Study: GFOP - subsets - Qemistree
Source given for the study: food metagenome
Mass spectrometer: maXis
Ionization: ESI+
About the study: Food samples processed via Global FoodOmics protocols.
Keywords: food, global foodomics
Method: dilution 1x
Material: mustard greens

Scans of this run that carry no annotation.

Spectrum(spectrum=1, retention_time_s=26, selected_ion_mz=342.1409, data=[(134.0588, 0.05), (178.0514, 0.23), (180.0884, 1.00), (181.0905, 0.10)])

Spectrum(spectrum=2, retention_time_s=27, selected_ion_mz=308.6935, data=[(115.0892, 0.04), (118.0692, 0.05), (129.1035, 0.06), (137.0599, 0.05), (146.0611, 1.00), (147.0645, 0.19), (148.0761, 0.11), (154.1010, 0.05), (157.1009, 0.10), (199.1205, 0.09), (216.1467, 0.12)])

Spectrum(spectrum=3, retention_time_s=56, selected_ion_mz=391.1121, data=[(213.0269, 0.11), (229.0582, 0.25), (348.0880, 0.04), (391.1107, 1.00)])

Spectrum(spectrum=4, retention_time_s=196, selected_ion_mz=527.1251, data=[(147.0466, 0.04), (162.0378, 1.00), (163.0395, 0.06), (164.0370, 0.04), (175.0433, 0.09), (207.0656, 0.29), (287.0550, 0.10), (324.0913, 0.05), (343.0134, 0.04), (351.0970, 0.04), (361.0252, 0.16), (379.0350, 0.12), (487.0693, 0.04), (505.0695, 0.05)])

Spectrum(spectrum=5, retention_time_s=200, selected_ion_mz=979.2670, data=[(127.0393, 0.04), (160.0758, 0.06), (177.0533, 0.04), (207.0657, 1.00), (208.0697, 0.15), (287.0550, 0.39), (288.0589, 0.06), (291.0817, 0.04), (351.1072, 0.30), (352.1105, 0.07), (369.1177, 0.61), (370.1206, 0.11), (449.1090, 0.14), (450.1117, 0.04)])

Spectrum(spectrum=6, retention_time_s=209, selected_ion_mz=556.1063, data=[(105.0193, 0.04), (109.0276, 0.03), (127.0380, 0.11), (145.0510, 0.05), (147.0221, 0.02), (159.0294, 0.10), (160.0172, 0.03), (162.0379, 1.00), (163.0409, 0.14), (164.0356, 0.04), (192.0486, 0.06), (231.0508, 0.03), (410.0927, 0.07)])

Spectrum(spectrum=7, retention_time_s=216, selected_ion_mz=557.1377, data=[(159.0712, 0.03), (160.0221, 0.59), (161.0251, 0.12), (162.0139, 0.02), (192.0483, 1.00), (193.0511, 0.12), (194.0441, 0.05), (204.0469, 0.03)])

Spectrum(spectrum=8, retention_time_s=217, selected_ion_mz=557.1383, data=[(159.0679, 0.09), (160.0220, 0.73), (161.0229, 0.09), (192.0484, 1.00), (193.0521, 0.14), (194.0432, 0.05)])

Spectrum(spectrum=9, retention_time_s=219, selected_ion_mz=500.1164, data=[(116.0513, 0.02), (159.0699, 0.07), (160.0224, 0.84), (160.0679, 0.02), (161.0259, 0.12), (162.0188, 0.04), (192.0485, 1.00), (193.0520, 0.12), (194.0441, 0.07)])

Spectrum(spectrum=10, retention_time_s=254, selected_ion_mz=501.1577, data=[(127.0430, 0.05), (145.0301, 0.14), (146.0351, 0.04), (177.0553, 1.00), (178.0593, 0.14), (179.0633, 0.03), (195.0661, 0.08), (196.0679, 0.04)])

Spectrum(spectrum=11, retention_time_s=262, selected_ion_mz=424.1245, data=[(128.0459, 0.05), (130.0659, 1.00), (131.0699, 0.14), (132.0431, 0.09), (145.0540, 0.10), (146.0600, 0.18), (158.0594, 0.08), (160.0776, 0.39), (161.0810, 0.05), (188.0690, 0.06), (214.0482, 0.05), (224.0693, 0.06), (393.1071, 0.07)])

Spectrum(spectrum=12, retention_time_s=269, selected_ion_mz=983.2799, data=[(207.0673, 0.46), (208.0690, 0.07), (291.0924, 0.02), (351.1112, 0.12), (352.1083, 0.02), (369.1181, 0.18), (370.1208, 0.06), (371.1254, 0.03), (425.0709, 0.03), (535.1396, 0.03), (536.1480, 0.02), (537.1545, 0.03), (553.1606, 0.03), (554.1555, 0.02), (759.2101, 1.00), (760.2158, 0.34), (761.2134, 0.08), (762.2177, 0.03), (983.2795, 0.31)])

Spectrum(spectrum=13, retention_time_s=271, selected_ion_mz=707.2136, data=[(127.0371, 0.04), (145.0304, 0.04), (175.0400, 0.11), (177.0550, 0.31), (207.0659, 1.00), (208.0708, 0.14), (291.0850, 0.03), (321.0983, 0.03), (339.1090, 0.04), (351.1093, 0.08), (369.1189, 0.10), (370.1248, 0.03), (644.0151, 0.03)])

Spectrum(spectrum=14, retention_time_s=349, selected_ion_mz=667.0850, data=[(215.1778, 0.02), (233.1866, 0.03), (540.0102, 0.05), (621.9269, 0.04), (622.0306, 1.00), (623.0280, 0.15), (624.0344, 0.03)])

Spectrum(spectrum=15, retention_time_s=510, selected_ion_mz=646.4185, data=[(81.0680, 0.04), (93.0735, 0.04), (121.1001, 0.06), (149.1332, 0.11), (155.0100, 0.04), (167.1449, 0.06), (183.0424, 0.10), (241.1833, 0.09), (259.1900, 0.06), (335.2580, 0.07), (519.4051, 1.00), (520.4100, 0.42), (521.4107, 0.12), (644.0089, 0.07)])

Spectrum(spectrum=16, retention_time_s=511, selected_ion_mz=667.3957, data=[(148.9969, 0.18), (519.4011, 0.06), (541.3873, 0.60), (542.3914, 0.19), (543.4008, 0.06), (559.3976, 0.08), (622.0261, 1.00), (623.0358, 0.18), (667.3914, 0.36)])

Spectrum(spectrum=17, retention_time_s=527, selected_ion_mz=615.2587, data=[(491.3760, 0.12), (519.3990, 0.06), (539.2420, 1.00), (540.2445, 0.47), (541.2520, 0.06), (612.9210, 0.04)])

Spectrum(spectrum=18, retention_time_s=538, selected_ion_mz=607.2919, data=[(447.2172, 0.01), (460.2231, 0.01), (461.2349, 0.01), (517.2659, 0.01), (519.2396, 0.01), (533.2563, 0.12), (534.2590, 0.06), (535.2708, 0.09), (536.2772, 0.03), (537.2836, 0.01), (578.2483, 0.01), (579.2637, 0.01), (607.2921, 1.00)])

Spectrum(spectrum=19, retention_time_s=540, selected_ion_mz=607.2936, data=[(435.2555, 0.01), (447.2181, 0.01), (459.2208, 0.01), (460.2263, 0.01), (461.2321, 0.01), (462.2361, 0.01), (506.2390, 0.01), (519.2186, 0.01), (533.2582, 0.14), (534.2585, 0.05), (535.1959, 0.01), (535.2690, 0.09), (536.2748, 0.03), (537.2654, 0.01), (578.2502, 0.01), (607.2930, 1.00)])

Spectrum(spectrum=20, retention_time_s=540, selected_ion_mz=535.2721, data=[(435.2488, 0.05), (447.2151, 0.04), (507.2812, 0.10), (508.2683, 0.04), (535.2712, 1.00)])

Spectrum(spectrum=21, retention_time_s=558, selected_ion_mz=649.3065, data=[(547.2667, 0.06), (548.2790, 0.03), (575.2663, 0.36), (576.2662, 0.15), (577.2794, 0.08), (621.3087, 0.08), (649.3021, 1.00)])

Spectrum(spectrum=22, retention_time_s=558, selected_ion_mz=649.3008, data=[(474.2081, 0.02), (501.2325, 0.02), (521.4207, 0.03), (547.2747, 0.06), (548.2767, 0.02), (575.2656, 0.35), (576.2662, 0.19), (577.2723, 0.07), (578.2877, 0.04), (621.3077, 0.12), (622.3075, 0.06), (649.3024, 1.00)])

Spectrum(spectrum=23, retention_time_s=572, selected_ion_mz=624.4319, data=[(393.9708, 0.02), (477.9900, 0.04), (497.4200, 0.02), (540.0059, 0.11), (558.0168, 0.04), (622.0289, 1.00)])

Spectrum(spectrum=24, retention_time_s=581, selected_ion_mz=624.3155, data=[(540.0075, 0.02), (561.2872, 0.22), (562.2902, 0.10), (593.2774, 0.03), (621.3080, 1.00), (622.0294, 0.24), (622.3112, 0.51)])

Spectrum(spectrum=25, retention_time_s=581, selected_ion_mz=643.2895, data=[(148.9997, 0.02), (469.1997, 0.01), (517.3862, 0.02), (518.3907, 0.01), (519.4052, 0.04), (520.4062, 0.01), (539.2256, 0.01), (643.2898, 1.00)])

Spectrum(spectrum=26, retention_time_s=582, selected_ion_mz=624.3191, data=[(461.2349, 0.02), (477.9897, 0.03), (540.0067, 0.08), (558.0157, 0.03), (561.2875, 0.21), (562.2900, 0.09), (563.2928, 0.02), (593.2776, 0.04), (621.3076, 1.00), (622.0293, 0.89), (622.3113, 0.50), (624.3187, 0.02)])

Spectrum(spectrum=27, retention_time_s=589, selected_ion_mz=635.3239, data=[(184.0739, 0.01), (447.2110, 0.01), (460.2367, 0.01), (461.2369, 0.02), (462.2467, 0.01), (533.2505, 0.02), (534.2617, 0.01), (535.2787, 0.01), (561.2880, 0.19), (562.2914, 0.08), (563.2978, 0.07), (564.3066, 0.02), (589.2836, 0.01), (590.2804, 0.01), (607.2836, 0.02), (608.3016, 0.01), (635.3227, 1.00)])

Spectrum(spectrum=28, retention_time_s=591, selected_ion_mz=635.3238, data=[(447.2166, 0.01), (448.2208, 0.01), (459.2216, 0.01), (460.2262, 0.01), (461.2346, 0.02), (462.2297, 0.01), (473.2362, 0.01), (487.2481, 0.01), (533.2563, 0.02), (534.2626, 0.01), (535.2791, 0.01), (561.2878, 0.23), (562.2909, 0.08), (563.3020, 0.07), (564.3080, 0.03), (589.2834, 0.01), (590.2897, 0.01), (606.2906, 0.01), (607.2946, 0.03), (608.2987, 0.01), (635.3235, 1.00)])

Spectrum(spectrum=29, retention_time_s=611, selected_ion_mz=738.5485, data=[(133.1015, 0.05), (219.1768, 0.05), (282.2816, 0.17), (283.2840, 0.06), (304.2671, 0.52), (305.2632, 0.07), (306.2743, 0.06), (335.2580, 0.32), (336.2632, 0.08), (402.2420, 0.06), (459.2509, 0.08), (597.4879, 1.00), (598.4921, 0.48), (599.5023, 0.05), (609.4585, 0.06), (738.5472, 0.65)])

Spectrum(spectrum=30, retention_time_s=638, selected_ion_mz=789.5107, data=[(184.0735, 0.16), (190.9037, 0.08), (284.8147, 0.18), (285.8171, 0.05), (511.2901, 0.09), (533.2706, 0.13), (534.2737, 0.06), (613.4812, 0.05), (651.5250, 0.07), (787.5408, 0.08), (789.5103, 1.00)])
